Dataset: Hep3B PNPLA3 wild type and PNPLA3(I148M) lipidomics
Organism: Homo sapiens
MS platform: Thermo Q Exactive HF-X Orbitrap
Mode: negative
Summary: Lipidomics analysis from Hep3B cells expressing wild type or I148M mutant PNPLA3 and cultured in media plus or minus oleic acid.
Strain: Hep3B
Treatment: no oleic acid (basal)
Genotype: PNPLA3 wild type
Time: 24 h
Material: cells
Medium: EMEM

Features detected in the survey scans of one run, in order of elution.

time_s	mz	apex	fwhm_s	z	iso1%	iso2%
829	1014.7104	2.0e5	6	1	69	25
829	594.5469	7.6e4	6	1	51	-
829	1316.2979	4.2e4	7	-	-	-
830	1438.8787	3.4e5	7	1	78	36
830	848.5427	1.3e5	9	-	-	-
830	1218.7335	7.0e4	8	1	64	-
831	866.5910	2.9e5	12	1	49	-
831	627.5320	2.8e5	7	1	36	9
831	564.5361	2.4e5	6	1	38	-
831	838.5973	1.2e5	20	1	55	-
831	816.6268	6.7e4	10	1	53	-
831	1317.2952	6.1e4	7	1	65	-
831	1247.3092	4.4e4	10	1	100	-
831	1104.7427	3.7e4	6	-	-	-
832	600.5129	2.5e5	8	1	52	35
832	724.5207	6.5e4	5	1	56	-
832	749.5004	4.9e4	6	-	-	-
832	703.5484	4.0e4	16	-	-	-
833	549.2978	5.2e4	28	-	-	-
833	1277.8097	3.0e5	7	1	80	35
833	868.6064	1.6e5	19	-	-	-
833	547.2970	4.5e4	27	-	-	-
833	888.6766	4.0e4	6	-	-	-
834	446.9057	4.5e4	34	-	-	-
835	1050.6773	1.5e5	8	1	66	25
836	384.9353	2.2e5	32	-	-	-
836	869.6106	8.8e4	20	-	-	-
836	378.9183	6.6e4	40	-	-	-
836	250.9645	5.1e4	60	-	-	-
836	314.1123	4.5e4	36	-	-	-
836	368.9615	3.7e4	22	-	-	-
837	228.9055	1.4e5	18	-	-	-
837	1303.7870	1.1e5	6	1	72	28
837	348.9541	3.8e4	24	-	-	-
838	232.9863	1.3e5	32	-	-	-
838	219.8783	7.0e4	30	-	-	-
838	692.5452	6.3e4	6	1	53	-
838	1341.8259	4.8e4	12	1	74	44
838	221.8785	4.1e4	20	-	-	-
838	624.5576	4.0e4	5	1	50	-
839	271.0160	2.1e5	33	-	-	-
839	300.0965	1.3e5	38	1	17	-
839	316.9477	1.0e5	40	-	-	-
839	220.8771	6.7e4	30	-	-	-
839	216.8793	5.1e4	26	-	-	-
840	222.8779	1.1e5	31	-	-	-
840	868.6533	8.6e4	7	1	56	-
840	929.6137	6.1e4	7	-	-	-
841	862.6088	2.6e5	8	1	55	42
841	212.9105	9.2e4	34	-	-	-
841	275.0764	4.6e4	32	-	-	-
842	988.6948	2.5e5	7	1	52	19
842	329.0326	2.1e5	61	-	-	-
842	904.6191	7.7e4	8	1	67	-
842	726.5458	6.6e4	10	1	40	-
842	629.4433	5.1e4	30	-	-	-
842	430.0689	5.0e4	32	-	-	-
842	204.9399	5.0e4	35	-	-	-
842	514.8932	4.2e4	18	-	-	-
842	326.1876	4.0e4	59	-	-	-
842	212.9644	4.0e4	46	-	-	-
842	234.9292	3.9e4	35	-	-	-
843	753.5771	1.7e5	14	1	51	-
843	1159.7195	1.4e5	10	1	63	31
843	214.3803	4.9e4	7	-	-	-
844	862.5587	3.3e5	7	1	58	-
844	685.5894	1.4e5	16	1	44	-
844	924.5300	7.2e4	7	1	55	-
844	737.5811	5.7e4	37	-	-	-
844	825.6344	5.3e4	21	-	-	-
844	1291.8264	4.7e4	5	1	64	-
844	248.9450	3.9e4	26	-	-	-
844	249.9636	2.5e5	63	-	-	-
844	764.5804	2.0e5	25	1	53	20
844	662.5738	1.3e5	7	1	55	-
844	730.5650	1.3e5	7	1	65	-
844	930.5468	1.2e5	8	1	54	-
844	998.5336	5.1e4	7	1	59	-
844	862.6615	4.7e4	6	1	58	-
844	1126.7467	4.0e4	7	1	73	-
845	859.5834	1.1e5	22	1	69	27
845	752.5614	8.6e4	7	-	-	-
845	992.5168	4.2e4	7	-	-	-
845	853.5788	3.7e4	18	-	-	-
846	762.6010	2.5e5	38	-	-	-
846	972.5187	8.9e4	7	1	55	-
846	966.5008	5.5e4	7	1	59	-
846	1040.5049	4.9e4	10	-	-	-
846	720.5898	4.5e4	44	-	-	-
847	904.5307	2.1e5	8	1	53	-
847	1397.8522	2.1e5	6	1	72	29
847	1096.8569	1.5e5	33	1	38	-
847	898.5148	9.9e4	7	1	47	-
847	294.9524	5.0e4	38	-	-	-
847	224.8800	4.4e4	29	-	-	-
848	1351.8443	6.3e4	7	1	94	-
848	1034.4881	4.7e4	9	-	-	-
848	853.5288	4.0e4	7	-	-	-
848	286.0268	3.7e4	17	-	-	-
849	1164.7628	2.5e5	7	1	66	28
849	1024.6613	2.3e5	7	1	64	30
849	865.5798	1.6e5	7	-	-	-
849	816.6115	9.1e4	19	-	-	-
849	792.6083	5.9e4	10	-	-	-
849	882.5439	5.8e4	7	1	52	-
849	852.5204	4.0e4	8	-	-	-
850	1464.8935	1.2e5	7	1	67	40
850	653.5483	1.2e5	6	1	47	-
850	750.5308	8.4e4	16	1	69	-
850	359.0710	5.1e4	42	-	-	-
851	626.5283	1.0e5	7	1	46	40
851	842.6322	4.3e4	7	1	64	-
852	1196.7883	9.9e4	7	1	52	-
852	590.5517	9.5e4	6	1	42	-
852	991.6582	6.5e4	6	1	40	-
853	756.5547	3.1e5	10	1	51	-
853	826.6415	1.6e5	9	1	64	21
853	846.6024	1.1e5	14	1	42	-
853	934.6543	4.2e4	14	-	-	-
854	841.6174	9.3e4	17	-	-	-
854	1367.8410	6.2e4	6	1	87	44
855	769.6235	8.1e4	15	-	-	-
855	676.5566	6.3e4	4	-	-	-
855	897.6319	1.6e5	12	1	51	-
855	310.9310	1.1e5	66	-	-	-
855	870.6222	9.0e4	53	-	-	-
855	1469.8929	4.8e4	8	-	-	-
855	1033.6256	4.7e4	5	-	-	-
856	888.5741	2.6e5	7	1	47	-
856	840.6134	1.8e5	19	-	-	-
856	647.4658	1.1e5	154	-	-	-
856	916.6082	1.0e5	11	-	-	-
856	906.6233	9.0e4	13	-	-	-
856	886.5578	5.3e4	5	-	-	-
856	462.3225	3.9e4	17	-	-	-
856	950.5437	3.9e4	4	-	-	-
857	1261.8145	3.0e5	6	1	63	26
857	939.6064	8.3e4	16	1	52	-
857	956.5608	7.3e4	5	-	-	-
857	271.2279	5.3e4	15	-	-	-
858	868.6119	1.9e5	7	1	52	-
858	786.5274	1.7e5	9	1	50	-
858	754.6201	1.1e5	5	1	40	-
858	1185.7348	9.5e4	11	1	90	-
858	486.9967	3.8e4	62	-	-	-
859	872.6197	1.2e5	25	-	-	-
859	688.5891	1.0e5	6	-	-	-
859	817.6164	5.3e4	20	-	-	-
859	890.5792	4.4e4	6	-	-	-
860	1265.8104	1.2e5	9	1	80	-
860	906.5456	7.3e4	8	-	-	-
860	829.5928	6.1e4	9	-	-	-
860	994.5968	5.8e4	25	-	-	-
860	288.9363	4.8e4	4	-	-	-
861	838.5586	2.6e5	11	1	58	-
861	956.6102	6.6e4	6	-	-	-
861	232.9312	6.1e4	4	-	-	-
862	809.6006	3.1e5	15	1	21	-
862	871.6167	3.0e5	23	-	-	-
862	876.5853	9.8e4	14	-	-	-
862	397.3687	5.6e4	22	-	-	-
863	1138.7467	1.6e5	9	1	65	-
863	942.5665	1.4e5	24	1	59	-
863	796.5657	9.3e4	10	-	-	-
863	1558.1777	5.3e4	4	1	151	-
863	795.6368	2.9e5	14	1	78	-
863	926.6103	2.2e5	24	1	64	-
863	743.6052	1.8e5	20	-	-	-
863	744.9214	1.3e5	5	-	-	-
863	849.5979	1.2e5	19	-	-	-
863	1555.2140	8.4e4	11	1	127	-
863	991.6350	8.3e4	16	-	-	-
863	947.5901	7.3e4	12	-	-	-
863	946.5869	7.3e4	22	-	-	-
863	774.5919	6.7e4	10	-	-	-
863	1643.2680	6.5e4	8	-	-	-
863	648.4690	4.6e4	19	-	-	-
863	285.2069	4.4e4	13	-	-	-
864	815.6031	2.5e5	61	-	-	-
864	481.3321	1.6e5	14	1	36	-
864	1506.1460	1.5e5	7	1	115	56
864	942.5003	1.4e5	9	1	58	-
864	819.5946	1.1e5	13	-	-	-
864	920.6442	1.0e5	7	1	52	-
864	828.5175	9.0e4	9	-	-	-
864	1594.1976	8.7e4	9	1	108	-
864	936.5506	8.5e4	20	-	-	-
864	1010.4886	8.3e4	13	-	-	-
864	636.5576	7.6e4	3	-	-	-
864	1016.5053	7.1e4	5	-	-	-
864	1512.0962	7.0e4	6	-	-	-
864	834.5377	6.2e4	16	-	-	-
864	699.4973	5.0e4	21	-	-	-
864	230.9860	3.8e4	29	-	-	-
865	875.5816	3.2e5	17	-	-	-
865	1532.1627	2.7e5	8	1	90	49
865	1490.1155	2.3e5	6	1	95	30
865	1095.8531	2.0e5	41	1	73	33
865	214.3766	1.7e5	12	-	-	-
865	832.5152	1.6e5	22	-	-	-
865	948.5168	1.5e5	11	1	58	-
865	750.5099	1.0e5	5	-	-	-
865	710.6501	9.8e4	19	-	-	-
865	985.6156	7.5e4	11	-	-	-
865	746.5210	7.4e4	6	-	-	-
865	925.6550	6.8e4	17	-	-	-
865	248.9525	6.0e4	7	-	-	-
865	797.5662	6.0e4	10	-	-	-
865	302.8279	5.5e4	13	-	-	-
865	281.2489	4.5e4	10	-	-	-
865	582.5300	4.0e4	21	-	-	-
866	738.6717	1.1e5	8	-	-	-
866	1007.8971	9.1e4	16	-	-	-
866	829.5265	8.1e4	8	-	-	-
866	751.5295	7.2e4	11	-	-	-
866	242.1759	7.0e4	10	-	-	-
866	824.5831	6.8e4	19	-	-	-
866	208.1519	5.5e4	22	-	-	-
866	581.1380	5.1e4	19	-	-	-
867	917.6148	3.0e5	7	1	39	-
867	206.9722	1.4e5	211	-	-	-
867	1600.1474	9.2e4	9	1	89	-
867	280.9830	8.2e4	125	-	-	-
867	539.5046	5.5e4	12	-	-	-
867	1004.5374	5.0e4	16	-	-	-
867	208.4029	4.8e4	15	-	-	-
868	678.5486	2.8e5	22	-	-	-
868	888.5736	1.7e5	8	1	42	-
868	1449.8445	1.1e5	6	1	77	-
868	612.5582	1.1e5	6	-	-	-
868	214.3777	1.1e5	28	-	-	-
868	1050.6772	8.3e4	7	-	-	-
868	694.6000	8.0e4	4	-	-	-
868	850.6013	6.8e4	18	-	-	-
868	803.5919	6.8e4	12	-	-	-
868	1335.8516	5.6e4	11	-	-	-
869	794.6324	3.0e5	84	-	-	-
869	1620.2147	1.2e5	16	1	99	52
869	832.1617	8.5e4	18	-	-	-
869	297.1620	5.6e4	27	-	-	-
870	1148.7678	8.8e4	6	1	52	-
870	302.8323	4.7e4	24	-	-	-
870	208.1571	4.2e4	14	-	-	-
870	214.1346	1.6e5	187	-	-	-
870	359.0709	6.0e4	5	-	-	-
870	1644.2715	5.6e4	7	-	-	-
870	880.6061	4.5e4	9	-	-	-
871	242.9943	4.2e4	28	-	-	-
872	962.5661	2.0e5	24	1	51	-
872	688.5889	1.8e5	7	1	46	-
872	1036.5693	1.3e5	18	1	73	-
872	832.6813	1.1e5	9	-	-	-
872	916.5688	7.4e4	20	-	-	-
872	1098.5395	5.5e4	14	1	58	-
872	984.5572	4.9e4	10	1	72	-
872	1105.5609	4.3e4	16	-	-	-
872	1688.1987	4.2e4	4	-	-	-
872	836.5429	4.1e4	22	-	-	-
872	833.1609	4.0e4	8	-	-	-
873	846.6006	2.7e5	7	1	58	19
873	1030.5528	1.0e5	25	1	57	-
873	344.9790	8.0e4	139	-	-	-
873	1010.5551	5.5e4	7	-	-	-
874	756.5772	1.0e5	7	1	51	-
874	774.5927	6.7e4	5	-	-	-
874	992.6378	4.1e4	10	-	-	-
875	679.5520	7.2e4	20	-	-	-
875	1104.5562	6.6e4	14	-	-	-
875	1172.5422	4.6e4	11	-	-	-
875	1617.2509	4.5e4	9	-	-	-
875	852.5745	3.7e4	12	-	-	-
876	1452.8949	1.1e5	8	1	77	41
876	732.5553	9.3e4	8	1	64	-
876	832.1820	5.3e4	6	-	-	-
876	294.9821	5.0e4	16	-	-	-
876	827.5657	4.8e4	29	-	-	-
876	917.5746	4.1e4	13	-	-	-
876	667.5137	3.7e4	61	-	-	-
877	892.6046	1.7e5	15	-	-	-
877	764.5591	1.6e5	7	1	50	-
877	778.6367	8.5e4	40	-	-	-
877	776.6025	4.9e4	7	-	-	-
877	708.6153	4.3e4	6	-	-	-
877	800.6125	3.8e4	26	-	-	-
878	1164.7622	1.5e5	8	1	74	37
878	825.6402	4.5e4	12	-	-	-
878	930.5459	9.9e4	7	1	47	-
878	780.6378	6.3e4	7	-	-	-
879	862.5586	3.2e5	8	1	50	24
879	894.6292	1.8e5	7	1	44	-
879	770.6260	1.0e5	14	-	-	-
879	811.5820	9.2e4	30	-	-	-
879	715.6129	6.5e4	36	-	-	-
879	924.5287	6.3e4	7	-	-	-
879	668.5840	6.3e4	7	1	62	-
879	482.3353	3.9e4	20	-	-	-
880	897.6319	3.2e5	16	1	58	19
880	893.6097	9.0e4	12	-	-	-
880	1309.8357	6.7e4	16	-	-	-
880	650.5724	5.7e4	6	-	-	-
880	718.5643	5.4e4	6	-	-	-
880	1321.3262	4.2e4	5	1	123	-
880	223.0280	4.0e4	8	-	-	-
881	799.6096	1.3e5	46	-	-	-
881	736.5739	1.1e5	8	-	-	-
881	1423.8283	1.1e5	7	1	90	49
881	872.5652	6.5e4	53	-	-	-
881	674.4846	6.5e4	38	-	-	-
881	959.6019	6.4e4	13	1	38	-
881	1391.3137	5.5e4	5	-	-	-
881	1075.8847	4.8e4	24	-	-	-
881	1508.9190	4.6e4	5	-	-	-
882	769.6218	1.8e5	13	-	-	-
882	1397.8526	6.7e4	6	1	78	-
882	812.5851	5.3e4	34	-	-	-
882	1389.3149	4.3e4	6	1	89	-
883	882.6235	2.7e5	21	1	56	-
883	777.6340	1.8e5	43	-	-	-
883	965.6201	9.1e4	17	1	59	-
883	1135.7191	5.2e4	17	-	-	-
883	1033.6080	3.7e4	14	1	75	-
884	1249.8148	3.5e5	8	1	72	34
884	1032.7210	1.7e5	9	1	64	26
884	1169.7623	5.5e4	4	-	-	-
884	943.6255	4.6e4	11	-	-	-
884	1392.3129	4.3e4	6	-	-	-
884	1317.8028	3.9e4	7	-	-	-
885	918.6270	4.1e4	12	1	78	-
886	624.5574	2.2e5	8	1	42	-
886	692.5449	2.1e5	9	1	46	11
886	612.5571	1.3e5	6	1	32	-
886	1305.8405	1.0e5	7	1	72	26
886	680.5449	8.6e4	8	1	55	-
886	629.4435	4.8e4	32	-	-	-
887	876.6258	1.1e5	9	1	54	25
887	834.5293	5.7e4	61	-	-	-
888	219.8782	6.6e4	25	-	-	-
888	1310.8389	4.3e4	14	-	-	-
889	803.5891	2.6e5	6	-	-	-
889	884.6371	1.5e5	31	-	-	-
889	1281.8397	5.7e4	6	1	60	-
889	221.8785	4.4e4	29	-	-	-
890	871.5762	5.5e4	5	-	-	-
891	1219.8056	5.4e4	7	1	65	-
891	1002.7107	5.4e4	6	1	72	-
891	297.0591	4.0e4	20	-	-	-
892	676.5886	2.1e5	6	1	44	11
892	657.4748	7.0e4	32	-	-	-
893	1246.7650	3.1e5	7	1	72	30
893	1132.7709	1.4e5	6	1	58	19
893	222.8778	1.4e5	23	-	-	-
893	1168.7525	9.4e4	7	1	62	37
893	821.6136	7.3e4	18	-	-	-
893	230.9313	4.5e4	22	-	-	-
894	1314.7516	7.7e4	5	1	72	39
894	650.5169	4.5e4	33	-	-	-
894	595.3254	4.3e4	21	-	-	-
894	218.8775	4.2e4	26	-	-	-
895	216.8792	5.9e4	23	-	-	-
895	750.5290	5.4e4	50	1	45	-
896	892.6073	1.7e5	10	1	60	-
896	820.6097	1.4e5	19	-	-	-
896	220.8771	7.3e4	27	-	-	-
896	1038.6769	7.0e4	8	1	54	-
896	875.6864	6.2e4	17	-	-	-
897	840.6575	3.4e5	7	1	53	14
897	796.5875	2.7e5	8	-	-	-
897	839.5621	5.6e4	19	-	-	-
897	314.1123	5.0e4	28	-	-	-
897	782.5712	4.8e4	9	1	58	-
898	805.6434	2.0e5	16	1	48	11
898	872.6838	1.8e5	6	1	50	20
898	860.5893	4.8e4	15	-	-	-
898	275.0764	4.7e4	28	-	-	-
898	906.5459	4.1e4	24	-	-	-
899	1161.7349	1.3e5	14	1	67	31
899	866.6306	5.6e4	22	1	61	-
900	783.6370	7.0e4	14	1	44	-
901	1449.8447	8.4e4	6	1	97	47
902	725.5008	5.7e4	8	1	63	-
903	845.6664	2.5e5	19	-	-	-
903	794.6153	5.7e4	4	-	-	-
904	1194.7740	2.0e5	7	1	84	35
904	1347.8127	1.4e5	6	1	72	30
904	650.5731	1.0e5	6	1	49	-
904	784.5869	9.8e4	15	1	50	-
904	555.4983	9.4e4	14	-	-	-
904	288.9365	6.6e4	101	-	-	-
904	870.5636	5.2e4	9	-	-	-
904	541.4832	5.0e4	8	-	-	-
904	847.6056	4.3e4	5	-	-	-
904	773.6419	4.2e4	13	-	-	-
904	409.3112	4.1e4	15	-	-	-
904	1415.8001	3.9e4	6	1	89	-
904	1047.6226	3.8e4	17	-	-	-
905	481.4626	3.5e5	14	1	39	6
905	467.4468	3.5e5	13	1	36	-
905	232.9863	2.5e5	41	-	-	-
905	453.4313	2.5e5	12	1	31	-
905	481.3323	1.9e5	11	1	39	-
